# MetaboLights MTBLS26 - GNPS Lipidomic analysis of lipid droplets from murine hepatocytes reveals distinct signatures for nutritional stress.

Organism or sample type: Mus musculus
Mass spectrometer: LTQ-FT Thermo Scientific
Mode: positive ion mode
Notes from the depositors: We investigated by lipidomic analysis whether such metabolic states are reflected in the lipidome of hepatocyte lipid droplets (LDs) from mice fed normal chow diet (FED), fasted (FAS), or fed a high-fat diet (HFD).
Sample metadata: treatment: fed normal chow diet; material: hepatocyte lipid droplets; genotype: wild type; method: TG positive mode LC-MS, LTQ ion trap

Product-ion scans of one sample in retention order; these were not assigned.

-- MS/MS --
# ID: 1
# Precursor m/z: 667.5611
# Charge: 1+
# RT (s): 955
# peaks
    (310.370 107)
    (311.353 98)
    (327.174 678)
    (329.306 66)
    (335.221 78)
    (341.171 101)
    (383.205 999)
    (385.136 45)
    (607.364 104)
    (611.535 189)
    (621.009 130)
    (630.629 105)
    (649.319 68)
    (649.977 130)

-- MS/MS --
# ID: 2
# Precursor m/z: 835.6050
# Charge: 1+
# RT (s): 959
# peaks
    (506.389 48)
    (524.361 92)
    (550.448 78)
    (651.526 48)
    (747.481 808)
    (748.468 999)
    (774.614 49)
    (775.452 198)
    (776.389 51)

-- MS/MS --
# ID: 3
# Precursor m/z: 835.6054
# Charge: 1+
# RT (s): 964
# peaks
    (506.521 51)
    (524.389 63)
    (550.335 76)
    (747.449 693)
    (748.473 999)
    (775.467 187)
    (776.509 84)

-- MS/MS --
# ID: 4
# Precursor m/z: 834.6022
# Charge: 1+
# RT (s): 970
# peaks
    (550.309 44)
    (650.483 53)
    (747.471 999)
    (773.456 62)
    (774.392 448)
    (775.366 131)

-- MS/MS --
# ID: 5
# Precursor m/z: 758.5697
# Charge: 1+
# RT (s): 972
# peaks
    (183.987 999)
    (281.027 325)
    (341.106 77)
    (428.967 68)
    (502.950 137)
    (699.427 107)

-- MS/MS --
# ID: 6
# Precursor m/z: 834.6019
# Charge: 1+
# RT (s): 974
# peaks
    (650.513 71)
    (653.617 50)
    (747.449 999)
    (747.964 41)
    (773.473 46)
    (774.403 576)
    (775.479 189)

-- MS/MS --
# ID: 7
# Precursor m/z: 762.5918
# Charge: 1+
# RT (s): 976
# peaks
    (183.984 999)
    (184.956 290)
    (185.950 107)

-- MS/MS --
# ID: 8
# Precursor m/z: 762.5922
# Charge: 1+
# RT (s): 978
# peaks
    (183.975 999)
    (184.997 259)
    (185.977 128)

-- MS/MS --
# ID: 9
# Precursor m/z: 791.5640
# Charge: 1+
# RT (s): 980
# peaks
    (256.319 79)
    (441.224 195)
    (442.354 86)
    (465.282 42)
    (506.228 272)
    (507.277 828)
    (508.416 98)
    (509.321 43)
    (515.414 42)
    (606.609 999)
    (650.763 153)
    (655.410 44)
    (723.317 43)
    (732.860 53)
    (748.134 187)
    (748.750 443)
    (774.398 144)

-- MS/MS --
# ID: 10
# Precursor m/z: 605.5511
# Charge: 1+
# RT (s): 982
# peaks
    (149.010 59)
    (151.072 90)
    (163.040 85)
    (165.152 59)
    (247.288 200)
    (264.234 327)
    (265.236 999)
    (266.202 74)
    (267.139 237)
    (293.199 74)
    (321.396 128)
    (340.200 46)
    (461.317 57)
    (531.625 77)
    (586.559 115)
    (587.297 78)
    (587.813 72)
    (588.385 40)

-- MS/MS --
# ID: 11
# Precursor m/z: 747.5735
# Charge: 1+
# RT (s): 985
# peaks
    (184.077 523)
    (411.680 60)
    (463.144 514)
    (605.416 57)
    (606.578 999)
    (730.505 54)

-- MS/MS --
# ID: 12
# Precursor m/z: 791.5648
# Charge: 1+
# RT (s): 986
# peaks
    (184.237 66)
    (309.138 64)
    (371.396 59)
    (441.227 75)
    (442.289 378)
    (443.286 247)
    (464.046 60)
    (485.184 106)
    (506.303 910)
    (507.299 999)
    (508.412 80)
    (535.228 53)
    (606.488 799)
    (731.439 115)
    (748.413 659)
    (761.964 74)
    (773.041 59)
    (782.866 93)

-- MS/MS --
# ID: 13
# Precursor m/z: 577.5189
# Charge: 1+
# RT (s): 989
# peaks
    (135.126 76)
    (149.038 149)
    (151.137 103)
    (163.099 70)
    (165.109 46)
    (221.094 91)
    (239.126 367)
    (247.218 299)
    (264.263 97)
    (265.164 999)
    (281.099 42)
    (293.359 80)
    (313.208 296)
    (321.293 79)
    (503.483 133)
    (558.366 52)
    (559.299 152)
    (560.211 65)

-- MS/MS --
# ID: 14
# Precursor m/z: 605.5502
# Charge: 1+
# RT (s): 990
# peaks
    (149.161 58)
    (151.098 45)
    (164.880 44)
    (247.126 234)
    (264.249 390)
    (265.218 999)
    (266.328 96)
    (267.258 130)
    (293.309 47)
    (321.288 99)
    (323.231 44)
    (531.528 171)
    (586.484 173)
    (587.597 116)

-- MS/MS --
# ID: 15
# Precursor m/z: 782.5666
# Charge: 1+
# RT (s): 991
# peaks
    (599.427 142)
    (602.434 148)
    (620.528 80)
    (723.355 999)

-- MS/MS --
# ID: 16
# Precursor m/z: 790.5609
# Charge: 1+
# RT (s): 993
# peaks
    (441.264 528)
    (463.296 79)
    (506.405 999)
    (508.371 221)
    (516.450 65)
    (605.564 374)
    (731.407 101)
    (747.521 411)

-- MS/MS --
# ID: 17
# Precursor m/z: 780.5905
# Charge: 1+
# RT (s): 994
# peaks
    (264.324 196)
    (389.368 128)
    (392.377 999)
    (597.513 336)
    (600.542 142)
    (721.549 414)
    (737.534 310)
    (762.599 309)

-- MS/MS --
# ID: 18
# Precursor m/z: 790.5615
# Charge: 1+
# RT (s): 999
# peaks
    (441.310 323)
    (443.039 152)
    (463.272 68)
    (468.005 85)
    (506.341 999)
    (508.327 297)
    (534.265 62)
    (605.539 247)
    (649.516 98)
    (746.781 41)
    (747.618 568)

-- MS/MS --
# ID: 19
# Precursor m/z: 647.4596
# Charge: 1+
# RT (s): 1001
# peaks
    (291.150 62)
    (311.262 41)
    (329.114 72)
    (347.118 133)
    (385.171 227)
    (441.175 999)
    (535.294 42)
    (591.372 509)
    (628.478 192)
    (629.474 63)

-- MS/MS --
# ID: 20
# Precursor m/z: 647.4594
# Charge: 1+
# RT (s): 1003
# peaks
    (291.047 51)
    (329.106 67)
    (347.100 135)
    (385.189 211)
    (441.188 999)
    (535.292 47)
    (591.324 508)
    (628.543 152)
    (629.467 51)

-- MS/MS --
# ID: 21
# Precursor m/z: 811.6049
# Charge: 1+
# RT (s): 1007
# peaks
    (183.963 999)
    (184.997 124)
    (630.536 182)
    (631.531 114)
    (648.464 106)
    (649.529 41)

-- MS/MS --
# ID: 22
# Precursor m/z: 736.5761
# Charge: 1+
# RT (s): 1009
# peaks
    (183.968 999)
    (185.014 248)
    (186.005 140)

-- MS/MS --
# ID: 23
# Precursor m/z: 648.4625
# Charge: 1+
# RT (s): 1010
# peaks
    (291.060 65)
    (329.099 86)
    (347.140 157)
    (385.156 244)
    (386.185 58)
    (441.221 999)
    (442.250 298)
    (535.259 47)
    (591.375 487)
    (592.374 206)
    (629.518 51)

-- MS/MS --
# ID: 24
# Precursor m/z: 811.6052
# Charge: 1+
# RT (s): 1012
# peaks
    (184.003 999)
    (185.101 135)
    (264.267 67)
    (630.497 176)
    (631.413 186)
    (648.530 62)
    (649.672 49)

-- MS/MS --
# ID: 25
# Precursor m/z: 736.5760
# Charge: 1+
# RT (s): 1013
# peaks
    (183.971 999)
    (184.968 275)
    (186.002 154)

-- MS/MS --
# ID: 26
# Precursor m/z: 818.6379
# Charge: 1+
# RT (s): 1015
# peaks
    (184.047 52)
    (419.143 45)
    (478.395 687)
    (562.400 414)
    (772.540 999)
    (775.445 327)
    (800.400 40)

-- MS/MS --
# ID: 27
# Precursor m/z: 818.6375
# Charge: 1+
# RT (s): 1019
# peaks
    (283.141 46)
    (478.279 637)
    (525.310 46)
    (536.679 41)
    (561.866 40)
    (562.400 432)
    (772.545 999)
    (775.475 95)

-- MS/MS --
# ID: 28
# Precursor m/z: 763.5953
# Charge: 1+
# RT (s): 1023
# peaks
    (183.978 999)
    (185.016 378)
    (186.075 273)
    (619.521 48)

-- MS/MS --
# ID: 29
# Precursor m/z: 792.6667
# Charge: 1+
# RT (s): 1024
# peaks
    (264.194 999)
    (612.444 672)
    (614.640 143)
    (630.498 267)

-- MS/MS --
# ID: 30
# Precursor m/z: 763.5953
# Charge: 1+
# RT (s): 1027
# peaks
    (183.985 999)
    (184.991 452)
    (186.074 319)
    (187.010 49)
    (619.452 79)

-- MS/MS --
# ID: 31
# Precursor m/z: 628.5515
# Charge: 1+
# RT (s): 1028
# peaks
    (264.319 48)
    (327.183 251)
    (355.295 67)
    (439.354 104)
    (467.336 999)
    (610.664 67)

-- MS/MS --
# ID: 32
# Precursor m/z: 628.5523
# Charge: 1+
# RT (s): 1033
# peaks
    (327.290 217)
    (355.249 65)
    (439.438 113)
    (467.324 999)
    (610.548 46)

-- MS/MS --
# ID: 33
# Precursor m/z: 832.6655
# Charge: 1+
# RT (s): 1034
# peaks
    (649.464 135)
    (652.637 249)
    (670.616 421)
    (671.689 134)
    (745.564 111)
    (772.280 50)
    (773.507 999)
    (774.586 80)
    (814.743 152)
    (815.493 59)

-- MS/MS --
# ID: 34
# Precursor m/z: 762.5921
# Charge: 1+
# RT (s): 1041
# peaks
    (183.981 999)
    (184.994 280)
    (185.992 128)

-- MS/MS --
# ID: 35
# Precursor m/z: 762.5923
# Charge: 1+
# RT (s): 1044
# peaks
    (183.962 999)
    (184.963 280)
    (185.968 112)

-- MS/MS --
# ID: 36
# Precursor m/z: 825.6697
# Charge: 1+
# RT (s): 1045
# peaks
    (294.182 163)
    (487.273 193)
    (545.273 165)
    (644.636 201)
    (645.622 761)
    (705.818 201)
    (757.549 728)
    (766.408 655)
    (807.455 999)

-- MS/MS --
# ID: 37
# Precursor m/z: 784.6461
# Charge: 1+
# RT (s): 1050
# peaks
    (283.356 48)
    (439.217 60)
    (601.559 124)
    (724.332 58)
    (724.880 116)
    (725.471 999)

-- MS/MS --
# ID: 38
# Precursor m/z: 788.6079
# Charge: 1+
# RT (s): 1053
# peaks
    (183.973 999)
    (185.100 162)
    (186.067 46)
    (459.310 49)
    (509.412 41)
    (533.373 74)
    (534.354 71)
    (643.358 63)
    (644.483 163)

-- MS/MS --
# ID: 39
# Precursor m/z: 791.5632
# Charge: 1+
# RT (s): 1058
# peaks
    (311.231 61)
    (351.405 77)
    (353.314 57)
    (440.139 68)
    (461.497 63)
    (462.344 358)
    (485.426 183)
    (507.227 71)
    (509.411 63)
    (510.444 120)
    (534.339 192)
    (535.348 208)
    (606.509 274)
    (645.776 191)
    (646.516 236)
    (647.657 999)
    (689.037 84)
    (773.449 116)

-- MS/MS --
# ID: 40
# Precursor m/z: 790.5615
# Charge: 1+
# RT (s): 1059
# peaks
    (184.124 174)
    (283.296 89)
    (351.317 261)
    (352.295 209)
    (440.475 107)
    (461.268 236)
    (462.318 164)
    (463.342 86)
    (485.336 246)
    (486.363 195)
    (509.466 135)
    (510.366 182)
    (533.348 594)
    (534.326 544)
    (605.469 352)
    (624.581 75)
    (645.502 746)
    (646.586 999)

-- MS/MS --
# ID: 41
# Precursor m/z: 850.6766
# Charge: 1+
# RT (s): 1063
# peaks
    (283.242 40)
    (484.394 172)
    (566.186 94)
    (670.663 79)
    (688.561 106)
    (782.485 999)
    (832.687 70)

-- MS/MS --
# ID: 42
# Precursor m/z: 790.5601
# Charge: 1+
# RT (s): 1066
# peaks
    (184.049 210)
    (283.281 139)
    (351.269 350)
    (352.298 160)
    (439.418 134)
    (461.391 327)
    (462.283 195)
    (485.386 327)
    (486.321 132)
    (509.412 341)
    (510.447 163)
    (533.347 652)
    (534.368 695)
    (605.581 284)
    (623.346 75)
    (624.635 195)
    (645.463 876)
    (646.418 999)

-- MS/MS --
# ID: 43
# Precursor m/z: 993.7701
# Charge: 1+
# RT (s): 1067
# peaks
    (267.259 78)
    (311.345 41)
    (364.165 120)
    (390.366 164)
    (648.443 283)
    (674.451 999)
    (976.649 302)

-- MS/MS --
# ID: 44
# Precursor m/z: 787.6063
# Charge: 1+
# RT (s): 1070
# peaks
    (183.966 999)
    (185.088 143)
    (533.315 65)
    (643.504 108)

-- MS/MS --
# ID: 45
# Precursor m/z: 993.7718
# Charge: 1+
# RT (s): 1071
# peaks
    (267.233 65)
    (285.205 47)
    (311.250 53)
    (364.313 147)
    (390.358 182)
    (648.389 342)
    (674.391 999)
    (674.956 60)
    (976.600 357)

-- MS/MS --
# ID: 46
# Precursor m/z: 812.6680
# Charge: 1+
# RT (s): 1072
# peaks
    (184.067 999)
    (207.874 693)
    (463.326 41)
    (502.272 46)
    (521.314 43)
    (524.461 43)
    (528.233 43)
    (605.528 321)
    (627.443 147)
    (630.778 113)
    (631.773 199)
    (632.631 931)
    (650.488 216)
    (714.572 232)
    (725.480 560)
    (753.320 167)

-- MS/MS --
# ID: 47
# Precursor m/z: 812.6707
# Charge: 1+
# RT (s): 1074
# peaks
    (183.931 999)
    (208.001 545)
    (296.232 56)
    (311.277 74)
    (385.365 60)
    (443.406 61)
    (548.276 103)
    (605.549 357)
    (627.405 218)
    (630.489 106)
    (631.683 525)
    (632.570 563)
    (649.606 182)
    (650.526 261)
    (714.632 421)
    (725.322 766)
    (753.366 49)
    (769.166 84)

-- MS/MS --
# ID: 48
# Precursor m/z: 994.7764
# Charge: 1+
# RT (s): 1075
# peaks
    (267.263 66)
    (364.256 98)
    (365.392 54)
    (390.319 161)
    (391.390 113)
    (648.556 139)
    (649.556 247)
    (674.419 592)
    (675.469 999)
    (677.512 49)
    (926.542 51)
    (976.645 80)
    (977.724 439)

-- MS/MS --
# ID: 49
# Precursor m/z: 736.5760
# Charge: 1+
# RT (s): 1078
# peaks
    (183.977 999)
    (184.945 203)
    (186.137 111)
    (575.545 52)

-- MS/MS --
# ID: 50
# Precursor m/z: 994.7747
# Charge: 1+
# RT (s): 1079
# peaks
    (267.297 66)
    (364.214 114)
    (365.224 56)
    (390.261 216)
    (391.358 90)
    (648.472 209)
    (649.493 321)
    (674.430 549)
    (675.428 999)
    (926.471 85)
    (959.685 43)
    (976.639 67)
    (977.608 519)

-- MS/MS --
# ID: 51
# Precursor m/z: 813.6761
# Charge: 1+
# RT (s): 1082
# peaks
    (184.066 821)
    (207.989 359)
    (351.364 85)
    (463.358 136)
    (485.415 382)
    (509.327 458)
    (533.340 539)
    (606.496 360)
    (628.400 75)
    (631.455 65)
    (632.730 71)
    (647.560 203)
    (669.534 999)
    (715.534 138)
    (726.399 303)
    (733.448 78)
    (795.165 85)
    (796.600 105)

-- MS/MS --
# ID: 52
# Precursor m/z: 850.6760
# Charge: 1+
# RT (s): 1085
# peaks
    (451.413 43)
    (484.309 942)
    (485.480 100)
    (494.380 60)
    (512.360 121)
    (513.396 41)
    (566.319 326)
    (670.628 321)
    (671.524 62)
    (688.718 446)
    (689.657 72)
    (763.533 90)
    (782.428 999)
    (832.770 269)
    (833.826 58)

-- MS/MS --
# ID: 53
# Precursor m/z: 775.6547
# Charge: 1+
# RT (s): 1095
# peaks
    (184.084 999)
    (447.455 42)
    (533.311 262)
    (580.677 99)
    (631.487 377)
    (632.681 80)
    (634.551 429)

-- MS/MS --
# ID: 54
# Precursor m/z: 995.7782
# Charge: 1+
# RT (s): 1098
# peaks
    (267.325 99)
    (268.227 59)
    (286.155 46)
    (364.398 96)
    (365.297 129)
    (390.387 134)
    (391.356 137)
    (392.294 88)
    (648.359 99)
    (649.427 355)
    (650.530 306)
    (674.546 410)
    (675.485 999)
    (676.415 921)
    (927.306 50)
    (978.606 733)

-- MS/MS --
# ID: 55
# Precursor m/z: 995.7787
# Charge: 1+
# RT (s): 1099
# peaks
    (267.215 62)
    (268.297 68)
    (295.330 42)
    (364.400 103)
    (365.306 83)
    (366.339 41)
    (390.388 124)
    (391.269 178)
    (392.350 60)
    (648.576 92)
    (649.454 337)
    (650.459 328)
    (674.435 213)
    (675.462 999)
    (676.440 891)
    (977.766 41)
    (978.708 775)

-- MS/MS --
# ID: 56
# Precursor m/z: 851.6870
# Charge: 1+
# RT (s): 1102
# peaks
    (283.143 501)
    (311.317 94)
    (367.314 534)
    (439.419 386)
    (451.402 103)
    (484.468 999)
    (485.497 345)
    (512.239 109)
    (568.036 125)
    (594.374 204)
    (623.355 209)
    (670.591 108)
    (671.748 368)
    (689.704 761)
    (690.768 92)
    (783.612 314)
    (797.351 267)
    (833.713 205)

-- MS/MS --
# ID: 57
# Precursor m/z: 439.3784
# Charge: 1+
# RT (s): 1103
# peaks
    (108.981 476)
    (111.051 60)
    (123.008 319)
    (125.046 63)
    (126.932 999)
    (137.093 172)
    (151.113 86)
    (165.171 66)
    (221.086 83)
    (239.125 810)
    (295.341 41)
    (303.102 45)
    (371.016 41)
    (383.157 78)
    (392.804 48)
    (420.914 40)

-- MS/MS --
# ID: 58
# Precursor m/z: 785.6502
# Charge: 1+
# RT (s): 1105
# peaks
    (293.244 101)
    (294.257 118)
    (311.314 189)
    (312.229 228)
    (439.325 850)
    (440.311 999)
    (463.361 123)
    (464.452 245)
    (511.450 100)
    (512.283 197)
    (624.522 359)
    (726.324 44)
    (750.723 86)
    (767.724 51)
    (768.498 654)

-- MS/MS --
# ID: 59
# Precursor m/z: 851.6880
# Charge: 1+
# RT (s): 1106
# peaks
    (311.312 53)
    (343.186 94)
    (484.540 154)
    (485.361 127)
    (486.493 55)
    (512.952 100)
    (553.455 23)
    (569.636 23)
    (589.550 99)
    (597.463 306)
    (670.596 55)
    (688.683 41)
    (689.746 114)
    (783.760 222)
    (805.229 62)
    (832.560 68)
    (833.715 132)
    (851.682 999)

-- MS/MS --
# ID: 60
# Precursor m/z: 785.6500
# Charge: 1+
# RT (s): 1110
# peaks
    (227.074 50)
    (293.176 110)
    (294.250 44)
    (311.230 211)
    (312.252 152)
    (439.360 957)
    (440.344 999)
    (463.330 109)
    (464.490 210)
    (511.219 82)
    (512.396 206)
    (623.508 45)
    (624.590 459)
    (750.578 47)
    (768.436 618)

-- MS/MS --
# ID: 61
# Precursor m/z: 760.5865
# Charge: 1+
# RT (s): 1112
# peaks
    (183.960 999)
    (287.226 86)
    (439.312 157)
    (463.424 55)
    (599.468 87)
    (743.510 304)

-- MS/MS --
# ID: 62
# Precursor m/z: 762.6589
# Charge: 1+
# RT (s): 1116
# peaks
    (184.051 999)
    (185.197 162)
    (186.046 44)
    (440.456 45)
    (463.319 49)
    (601.467 161)
    (734.503 43)
    (745.597 293)

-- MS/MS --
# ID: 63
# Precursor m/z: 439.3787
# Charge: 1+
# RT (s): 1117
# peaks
    (108.978 519)
    (111.089 62)
    (123.018 265)
    (125.054 83)
    (126.955 999)
    (137.127 177)
    (139.067 45)
    (151.108 107)
    (165.037 68)
    (221.248 120)
    (239.053 914)

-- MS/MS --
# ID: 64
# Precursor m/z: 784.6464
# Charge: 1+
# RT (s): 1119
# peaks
    (293.261 88)
    (311.241 310)
    (313.350 61)
    (439.288 999)
    (463.332 81)
    (511.326 170)
    (623.364 196)
    (767.481 278)

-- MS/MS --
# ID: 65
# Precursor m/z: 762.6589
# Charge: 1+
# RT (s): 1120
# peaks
    (184.074 999)
    (185.035 86)
    (311.319 62)
    (465.372 101)
    (601.629 49)
    (745.595 278)

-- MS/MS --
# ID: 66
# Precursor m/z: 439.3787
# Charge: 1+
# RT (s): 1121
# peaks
    (108.951 460)
    (111.133 47)
    (122.978 316)
    (125.092 90)
    (126.951 999)
    (137.111 190)
    (151.063 98)
    (165.105 72)
    (221.076 123)
    (239.063 908)

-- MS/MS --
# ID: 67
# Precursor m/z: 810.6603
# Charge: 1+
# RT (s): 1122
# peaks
    (184.004 46)
    (293.259 81)
    (465.395 369)
    (511.301 79)
    (627.543 105)
    (751.262 999)
    (793.552 84)

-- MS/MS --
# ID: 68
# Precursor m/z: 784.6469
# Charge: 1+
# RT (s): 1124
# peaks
    (293.240 131)
    (311.179 209)
    (439.333 999)
    (463.250 61)
    (511.332 139)
    (623.424 152)
    (767.508 226)

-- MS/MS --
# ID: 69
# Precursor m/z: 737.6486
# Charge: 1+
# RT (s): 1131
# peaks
    (313.320 58)
    (439.349 205)
    (440.347 469)
    (463.442 441)
    (464.342 815)
    (466.422 164)
    (575.636 396)
    (576.540 999)
    (720.287 185)

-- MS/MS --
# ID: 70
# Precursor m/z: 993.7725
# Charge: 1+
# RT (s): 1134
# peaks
    (267.179 66)
    (364.215 104)
    (390.275 151)
    (648.403 275)
    (673.458 55)
    (674.431 999)
    (976.594 279)

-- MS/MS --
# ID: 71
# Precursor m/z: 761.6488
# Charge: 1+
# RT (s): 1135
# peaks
    (183.965 999)
    (185.005 156)
    (287.289 145)
    (439.291 158)
    (440.434 214)
    (463.357 107)
    (464.459 44)
    (600.305 100)
    (600.834 70)
    (744.498 403)

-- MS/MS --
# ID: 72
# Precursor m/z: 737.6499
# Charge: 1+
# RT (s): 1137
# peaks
    (241.146 57)
    (263.049 46)
    (438.424 162)
    (439.458 212)
    (440.392 445)
    (463.303 400)
    (464.464 799)
    (466.232 95)
    (575.525 248)
    (576.547 999)
    (719.415 53)
    (720.518 338)

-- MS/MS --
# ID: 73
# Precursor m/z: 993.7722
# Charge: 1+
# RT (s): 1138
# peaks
    (267.177 100)
    (364.230 110)
    (390.284 204)
    (648.395 304)
    (673.495 57)
    (674.413 999)
    (976.601 317)

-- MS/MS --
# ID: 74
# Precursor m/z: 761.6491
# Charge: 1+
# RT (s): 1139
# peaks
    (184.088 999)
    (184.919 84)
    (269.228 73)
    (287.211 170)
    (288.293 147)
    (439.328 589)
    (440.404 692)
    (464.325 55)
    (488.408 144)
    (600.487 287)
    (744.523 619)
